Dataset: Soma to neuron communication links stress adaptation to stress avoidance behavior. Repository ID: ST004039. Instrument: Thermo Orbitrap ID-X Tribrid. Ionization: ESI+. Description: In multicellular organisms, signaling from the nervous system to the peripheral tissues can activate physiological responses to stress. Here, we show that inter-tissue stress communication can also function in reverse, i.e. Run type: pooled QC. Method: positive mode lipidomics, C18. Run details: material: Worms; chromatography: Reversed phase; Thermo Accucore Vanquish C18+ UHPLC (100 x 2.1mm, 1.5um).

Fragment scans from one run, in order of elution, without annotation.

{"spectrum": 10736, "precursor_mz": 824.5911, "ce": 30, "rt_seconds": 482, "peak_list": {"766.535": 38,"524.314": 50,"273.779": 27,"184.073": 1000,"182.107": 28}}

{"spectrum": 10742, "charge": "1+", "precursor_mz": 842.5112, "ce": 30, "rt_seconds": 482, "peak_list": {"783.442": 540,"542.578": 189,"319.827": 171,"184.073": 1000,"162.956": 644,"135.152": 155}}

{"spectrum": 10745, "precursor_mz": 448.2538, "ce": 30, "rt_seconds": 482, "peak_list": {"408.574": 986,"163.322": 881,"122.304": 1000,"95.085": 922,"88.949": 944,"58.689": 890,"52.732": 864}}

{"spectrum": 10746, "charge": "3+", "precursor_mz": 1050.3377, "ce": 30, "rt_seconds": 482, "peak_list": {"1477.845": 229,"1050.346": 1000,"863.795": 201,"335.075": 214,"216.124": 530}}

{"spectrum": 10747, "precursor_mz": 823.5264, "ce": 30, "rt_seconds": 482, "peak_list": {"524.308": 586,"502.329": 283,"402.457": 119,"338.124": 118,"202.108": 208,"184.073": 1000,"86.096": 293}}

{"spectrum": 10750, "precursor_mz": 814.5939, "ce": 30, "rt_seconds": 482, "peak_list": {"643.470": 94,"524.315": 125,"502.329": 55,"250.230": 47,"184.073": 1000,"181.027": 49,"177.084": 41,"146.982": 65,"119.085": 44,"86.097": 91}}

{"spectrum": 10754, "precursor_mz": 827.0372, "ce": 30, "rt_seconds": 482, "peak_list": {"768.465": 117,"767.461": 213,"644.472": 457,"643.469": 1000,"622.490": 42,"621.486": 95,"487.220": 46,"337.273": 57,"184.073": 85,"146.982": 672}}

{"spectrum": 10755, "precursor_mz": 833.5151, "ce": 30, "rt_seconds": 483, "peak_list": {"524.315": 34,"502.331": 28,"186.078": 154,"185.076": 287,"184.073": 1000,"124.999": 21}}

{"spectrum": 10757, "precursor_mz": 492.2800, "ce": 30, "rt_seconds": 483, "peak_list": {"102.126": 875,"97.979": 922,"80.648": 940,"62.423": 1000,"57.101": 890}}

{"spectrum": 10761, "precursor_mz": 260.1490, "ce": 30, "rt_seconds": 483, "peak_list": {"232.717": 822,"225.114": 859,"166.833": 931,"121.404": 778,"85.807": 1000}}

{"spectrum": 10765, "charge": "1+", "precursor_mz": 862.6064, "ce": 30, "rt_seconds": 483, "peak_list": {"804.553": 51,"184.073": 1000}}

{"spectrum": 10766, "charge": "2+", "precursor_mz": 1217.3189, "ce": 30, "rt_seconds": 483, "peak_list": {"1150.128": 89,"827.534": 179,"826.543": 187,"804.554": 123,"767.460": 111,"644.463": 158,"643.470": 192,"580.238": 87,"524.312": 241,"184.073": 1000}}

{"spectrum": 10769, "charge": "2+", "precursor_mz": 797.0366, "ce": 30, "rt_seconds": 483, "peak_list": {"826.537": 61,"788.518": 107,"729.450": 84,"644.474": 60,"643.478": 122,"606.460": 66,"605.457": 105,"524.308": 82,"185.077": 70,"184.073": 1000}}

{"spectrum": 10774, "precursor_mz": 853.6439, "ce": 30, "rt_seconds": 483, "peak_list": {"794.481": 157,"671.482": 111,"670.491": 1000,"669.485": 125,"648.511": 165,"202.237": 102,"200.142": 88,"184.073": 441,"177.884": 108,"146.981": 593}}

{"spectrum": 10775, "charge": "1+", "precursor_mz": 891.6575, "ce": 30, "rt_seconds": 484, "peak_list": {"615.232": 490,"184.074": 1000,"173.817": 381,"120.009": 450}}

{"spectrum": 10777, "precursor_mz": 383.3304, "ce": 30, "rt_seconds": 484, "peak_list": {"383.332": 1000,"204.667": 219,"179.977": 188,"123.081": 205,"76.226": 202,"68.547": 176,"62.522": 161,"58.554": 170,"57.325": 180}}

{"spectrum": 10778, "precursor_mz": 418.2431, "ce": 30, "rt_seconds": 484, "peak_list": {"146.791": 875,"140.998": 703,"100.148": 1000,"77.497": 780,"72.372": 709,"62.775": 699,"60.446": 775}}

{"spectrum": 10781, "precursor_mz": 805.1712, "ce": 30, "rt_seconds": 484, "peak_list": {"185.077": 42,"184.073": 1000,"86.096": 35}}

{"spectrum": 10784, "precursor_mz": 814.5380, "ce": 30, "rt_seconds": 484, "peak_list": {"691.612": 60,"643.477": 85,"631.475": 62,"598.487": 57,"524.315": 183,"184.073": 1000,"155.832": 59,"146.982": 86,"125.000": 76,"86.096": 112}}

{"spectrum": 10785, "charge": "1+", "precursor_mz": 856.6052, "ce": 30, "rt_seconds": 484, "peak_list": {"282.139": 92,"184.073": 1000,"182.083": 95,"139.225": 89,"107.347": 110}}

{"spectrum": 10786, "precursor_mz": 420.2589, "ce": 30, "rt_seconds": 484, "peak_list": {"160.164": 991,"131.591": 1000,"120.514": 992,"78.454": 861,"71.461": 997,"70.624": 977,"68.587": 946}}

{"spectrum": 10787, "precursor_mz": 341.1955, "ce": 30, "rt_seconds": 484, "peak_list": {"291.737": 793,"288.167": 942,"113.550": 771,"110.741": 770,"82.803": 1000,"58.185": 914}}

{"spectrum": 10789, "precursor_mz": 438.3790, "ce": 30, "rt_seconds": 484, "peak_list": {"245.943": 1000,"183.543": 794,"97.004": 916,"70.540": 828,"67.213": 794,"67.017": 773,"59.803": 866}}

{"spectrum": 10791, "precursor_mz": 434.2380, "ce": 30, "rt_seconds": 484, "peak_list": {"348.646": 811,"180.680": 869,"111.355": 1000,"94.643": 704,"88.276": 735,"78.476": 878,"63.945": 904}}

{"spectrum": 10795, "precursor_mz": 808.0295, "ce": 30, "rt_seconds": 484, "peak_list": {"187.080": 41,"186.078": 260,"185.077": 349,"184.073": 1000,"125.000": 23,"86.096": 51}}

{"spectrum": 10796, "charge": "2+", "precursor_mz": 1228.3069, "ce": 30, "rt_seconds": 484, "peak_list": {"867.357": 310,"826.532": 531,"767.466": 886,"643.470": 1000,"419.371": 289,"262.596": 274,"184.073": 502,"175.763": 341,"175.697": 277}}

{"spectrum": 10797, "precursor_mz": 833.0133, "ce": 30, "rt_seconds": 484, "peak_list": {"186.078": 97,"185.077": 231,"184.073": 1000,"125.000": 23}}

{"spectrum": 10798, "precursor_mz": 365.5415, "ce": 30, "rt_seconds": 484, "peak_list": {"282.202": 952,"183.340": 1000,"56.206": 986}}

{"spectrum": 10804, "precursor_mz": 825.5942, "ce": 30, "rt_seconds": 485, "peak_list": {"767.450": 234,"643.469": 1000,"621.490": 102,"487.222": 34,"337.275": 46,"185.076": 67,"184.073": 707,"184.052": 32,"146.982": 544,"131.085": 26}}

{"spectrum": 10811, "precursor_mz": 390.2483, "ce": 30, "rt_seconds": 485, "peak_list": {"214.934": 113,"167.035": 133,"151.872": 122,"149.023": 1000,"122.877": 121,"101.060": 146}}

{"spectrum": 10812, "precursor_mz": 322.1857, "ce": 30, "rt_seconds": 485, "peak_list": {"228.110": 778,"134.133": 802,"99.979": 774,"54.042": 1000}}

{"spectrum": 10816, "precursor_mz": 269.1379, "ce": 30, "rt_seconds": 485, "peak_list": {"235.251": 797,"150.214": 958,"140.316": 1000,"135.199": 893,"71.277": 836}}

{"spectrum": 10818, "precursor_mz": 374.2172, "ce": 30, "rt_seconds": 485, "peak_list": {"99.914": 946,"81.235": 956,"58.733": 847,"56.077": 809,"51.774": 1000}}

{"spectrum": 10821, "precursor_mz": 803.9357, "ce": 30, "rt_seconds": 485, "peak_list": {"184.073": 1000,"86.096": 29}}

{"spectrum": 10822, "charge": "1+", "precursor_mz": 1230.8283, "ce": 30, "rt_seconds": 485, "peak_list": {"337.872": 357,"226.262": 295,"184.074": 1000}}

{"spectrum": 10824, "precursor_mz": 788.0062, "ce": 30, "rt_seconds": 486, "peak_list": {"729.446": 329,"605.454": 1000,"583.472": 116,"487.225": 35,"299.257": 64,"202.108": 23,"184.073": 100,"146.982": 496,"123.116": 22,"86.096": 182}}

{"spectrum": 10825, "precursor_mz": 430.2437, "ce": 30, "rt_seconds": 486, "peak_list": {"324.596": 972,"88.499": 1000,"59.196": 879,"55.575": 975}}

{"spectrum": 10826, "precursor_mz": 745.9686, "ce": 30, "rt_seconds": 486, "peak_list": {"485.283": 379,"285.180": 374,"216.123": 1000,"202.108": 729,"184.073": 313,"166.160": 320,"149.143": 304,"123.117": 699,"89.060": 315,"84.081": 326}}

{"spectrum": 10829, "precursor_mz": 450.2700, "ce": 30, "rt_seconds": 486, "peak_list": {"361.687": 974,"284.521": 1000,"86.727": 837,"55.995": 907,"54.933": 985}}

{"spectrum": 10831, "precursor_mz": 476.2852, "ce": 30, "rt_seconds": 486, "peak_list": {"197.930": 891,"75.061": 847,"56.088": 1000}}

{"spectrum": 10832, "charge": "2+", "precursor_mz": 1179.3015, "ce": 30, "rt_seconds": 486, "peak_list": {"1455.958": 80,"804.548": 75,"788.521": 218,"766.536": 92,"729.446": 83,"643.475": 92,"606.458": 104,"605.457": 125,"524.311": 197,"184.073": 1000}}

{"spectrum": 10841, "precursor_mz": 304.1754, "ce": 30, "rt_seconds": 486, "peak_list": {"126.124": 889,"113.680": 927,"66.981": 1000}}

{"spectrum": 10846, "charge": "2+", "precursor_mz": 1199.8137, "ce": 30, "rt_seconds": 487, "peak_list": {"582.977": 190,"524.314": 367,"397.113": 173,"207.371": 174,"184.072": 1000,"184.055": 177}}

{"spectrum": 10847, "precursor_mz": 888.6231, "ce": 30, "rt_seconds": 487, "peak_list": {"383.644": 139,"184.073": 1000,"165.049": 132,"131.903": 130,"107.407": 136,"106.760": 144}}

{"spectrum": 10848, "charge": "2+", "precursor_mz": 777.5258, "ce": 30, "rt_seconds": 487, "peak_list": {"788.517": 106,"777.526": 113,"729.454": 69,"718.453": 98,"606.461": 62,"605.453": 156,"594.456": 196,"185.076": 38,"184.073": 1000,"150.185": 38}}

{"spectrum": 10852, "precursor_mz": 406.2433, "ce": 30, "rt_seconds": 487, "peak_list": {"386.165": 1000,"178.598": 843,"119.218": 828,"92.895": 788,"88.239": 784,"65.018": 783,"50.189": 974}}

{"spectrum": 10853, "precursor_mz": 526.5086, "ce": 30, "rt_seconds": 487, "peak_list": {"195.476": 243,"177.113": 306,"172.280": 264,"133.086": 886,"121.354": 196,"89.059": 1000,"76.794": 196,"64.416": 217}}

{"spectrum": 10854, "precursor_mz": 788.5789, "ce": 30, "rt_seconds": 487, "peak_list": {"730.450": 50,"729.446": 297,"606.457": 162,"605.453": 1000,"583.471": 104,"487.220": 35,"299.257": 72,"184.073": 83,"146.982": 595,"86.096": 214}}

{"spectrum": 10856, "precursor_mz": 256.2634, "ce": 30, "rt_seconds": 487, "peak_list": {"256.264": 1000,"185.406": 224,"120.461": 214,"62.987": 255,"60.821": 246}}

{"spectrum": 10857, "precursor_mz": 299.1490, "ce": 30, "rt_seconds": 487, "peak_list": {"226.085": 1000,"197.160": 921,"102.120": 916}}

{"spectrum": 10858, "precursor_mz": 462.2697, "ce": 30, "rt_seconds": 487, "peak_list": {"415.716": 944,"173.575": 869,"144.596": 842,"91.397": 889,"55.987": 949,"51.889": 1000}}

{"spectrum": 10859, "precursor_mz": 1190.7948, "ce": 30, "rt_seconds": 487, "peak_list": {"789.525": 252,"788.530": 518,"767.471": 211,"730.452": 225,"729.451": 468,"644.476": 338,"643.470": 434,"606.459": 438,"605.454": 1000,"146.982": 834}}

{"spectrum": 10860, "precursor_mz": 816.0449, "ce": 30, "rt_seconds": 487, "peak_list": {"632.472": 29,"184.073": 1000,"146.982": 29,"125.000": 26,"86.096": 40}}

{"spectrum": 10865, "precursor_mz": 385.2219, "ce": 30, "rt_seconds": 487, "peak_list": {"359.322": 648,"109.065": 1000,"97.065": 828,"59.977": 624}}

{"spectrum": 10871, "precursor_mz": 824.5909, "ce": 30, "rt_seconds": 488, "peak_list": {"766.542": 53,"184.073": 1000}}

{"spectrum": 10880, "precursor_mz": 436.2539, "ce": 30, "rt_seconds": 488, "peak_list": {"403.904": 441,"167.035": 478,"162.916": 460,"149.023": 1000,"71.086": 542,"61.058": 443}}

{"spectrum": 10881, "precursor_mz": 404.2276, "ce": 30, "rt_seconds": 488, "peak_list": {"394.388": 899,"353.733": 839,"348.112": 898,"292.979": 865,"259.312": 930,"150.968": 968,"111.079": 896,"98.024": 895,"94.092": 869,"88.112": 1000}}

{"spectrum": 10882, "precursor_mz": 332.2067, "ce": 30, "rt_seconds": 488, "peak_list": {"255.549": 980,"154.769": 909,"143.733": 994,"82.550": 1000,"59.817": 969}}

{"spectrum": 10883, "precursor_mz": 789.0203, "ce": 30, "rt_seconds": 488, "peak_list": {"730.452": 141,"729.446": 300,"606.457": 448,"605.454": 1000,"584.475": 50,"583.471": 122,"299.258": 71,"184.073": 108,"146.982": 753,"86.096": 257}}

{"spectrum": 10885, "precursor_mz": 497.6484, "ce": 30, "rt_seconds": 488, "peak_list": {"233.715": 1000,"223.006": 833,"210.371": 769,"209.346": 944,"205.297": 798,"154.975": 818,"150.387": 814,"69.901": 849,"59.765": 815}}
